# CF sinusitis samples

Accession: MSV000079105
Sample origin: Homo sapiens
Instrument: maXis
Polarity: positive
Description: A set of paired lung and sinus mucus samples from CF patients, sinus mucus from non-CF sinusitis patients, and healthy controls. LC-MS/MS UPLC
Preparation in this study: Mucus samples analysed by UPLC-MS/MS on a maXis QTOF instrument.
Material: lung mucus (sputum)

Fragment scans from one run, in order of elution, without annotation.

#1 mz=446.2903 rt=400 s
124.0884: 271
133.0825: 212
155.0998: 334
175.1059: 233
317.8575: 279
330.8461: 258
336.1085: 199
337.8804: 216
345.0738: 229
348.1265: 224
354.8953: 309
377.2714: 220
388.3492: 275
402.3609: 279
415.9063: 207
430.5262: 216
437.1960: 300
446.2899: 999

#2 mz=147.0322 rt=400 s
88.9555: 648
100.9580: 549
104.9419: 549
105.0112: 576
106.0077: 783
116.9297: 351
117.0524: 468
121.9648: 360
122.0186: 477
123.0199: 432
124.0189: 999
124.9723: 630
131.9599: 513
134.0984: 837
134.9394: 360
135.1105: 972
138.9545: 369
142.9903: 495

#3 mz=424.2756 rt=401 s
121.0369: 224
204.9852: 203
227.1255: 186
250.9429: 193
262.9530: 183
264.9318: 183
288.9352: 196
297.1135: 210
319.2783: 193
329.8983: 245
331.0488: 214
342.8592: 245
344.8816: 220
348.1268: 196
360.9156: 251
400.1961: 217
401.1658: 220
424.2736: 999

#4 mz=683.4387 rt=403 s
158.9678: 81
235.1310: 90
259.0209: 138
300.1503: 142
379.8464: 114
419.1848: 116
437.1955: 88
471.8416: 103
496.2591: 88
507.7767: 105
546.8068: 90
554.8031: 85
570.7653: 101
581.7534: 107
588.2227: 129
600.7271: 105
642.7376: 99
683.4380: 999

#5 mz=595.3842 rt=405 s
184.0773: 108
251.9654: 85
269.1139: 134
317.1198: 110
336.8496: 102
347.1843: 118
380.3314: 100
440.8531: 98
450.7740: 88
456.9089: 81
461.2541: 110
482.4706: 92
487.8097: 92
526.3426: 120
527.0289: 100
533.7665: 96
552.8033: 128
595.3856: 999

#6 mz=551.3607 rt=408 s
114.0510: 244
133.0917: 230
159.9907: 174
184.0719: 167
203.1458: 180
208.0109: 197
227.2005: 187
273.8523: 210
304.1354: 177
344.8812: 164
366.8760: 194
398.9470: 187
451.4922: 174
453.1010: 174
453.3383: 177
462.2634: 177
465.7530: 204
551.3614: 999

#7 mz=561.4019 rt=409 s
95.0092: 65
201.0860: 57
267.1781: 69
273.0328: 54
303.1956: 55
334.8655: 66
352.3243: 54
366.3730: 53
388.8906: 49
395.9910: 53
396.8588: 57
406.9046: 75
421.1962: 55
426.8235: 49
437.4915: 57
459.3156: 69
559.8256: 50
561.3996: 999

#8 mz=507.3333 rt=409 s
213.0440: 90
230.1196: 99
267.2692: 113
303.1228: 95
313.1770: 97
337.3795: 124
341.2985: 152
342.8828: 125
344.8779: 125
352.8736: 272
418.8581: 115
422.8429: 94
422.8797: 101
438.8329: 118
458.8167: 99
462.2463: 178
463.2695: 90
507.3318: 999

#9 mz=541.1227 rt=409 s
271.0797: 478
348.9814: 563
360.2618: 444
395.9950: 504
404.0713: 623
411.8171: 461
428.8347: 435
433.9562: 538
442.4843: 452
450.8459: 504
451.4984: 999
452.8511: 504
461.7800: 580
474.8075: 504
483.3190: 427
502.1820: 478
512.8254: 427
541.1165: 615

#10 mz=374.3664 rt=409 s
235.9312: 215
237.9500: 253
258.9056: 206
274.8886: 187
276.8932: 181
292.9056: 219
294.9038: 468
310.9247: 387
312.3346: 187
312.9109: 297
326.3440: 999
326.7682: 184
327.3388: 356
330.9259: 190
336.8846: 178
348.9034: 165
355.9008: 175
356.3477: 175

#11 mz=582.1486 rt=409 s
199.1434: 131
338.1805: 149
440.7653: 181
451.8056: 134
472.8191: 134
490.8209: 158
492.8246: 152
501.0097: 196
504.7810: 158
523.2436: 137
541.1206: 999
541.1810: 184
542.1183: 217
543.1234: 738
544.1181: 170
558.0799: 217
559.1243: 161
561.1321: 170

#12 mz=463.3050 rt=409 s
124.9990: 111
151.1081: 132
244.1389: 113
284.8620: 111
319.1930: 125
320.8556: 128
321.2514: 142
326.9049: 130
337.3904: 140
348.8476: 104
350.8391: 101
357.3515: 154
367.8678: 120
378.8623: 128
399.1815: 132
400.8892: 118
420.1666: 106
463.3066: 999
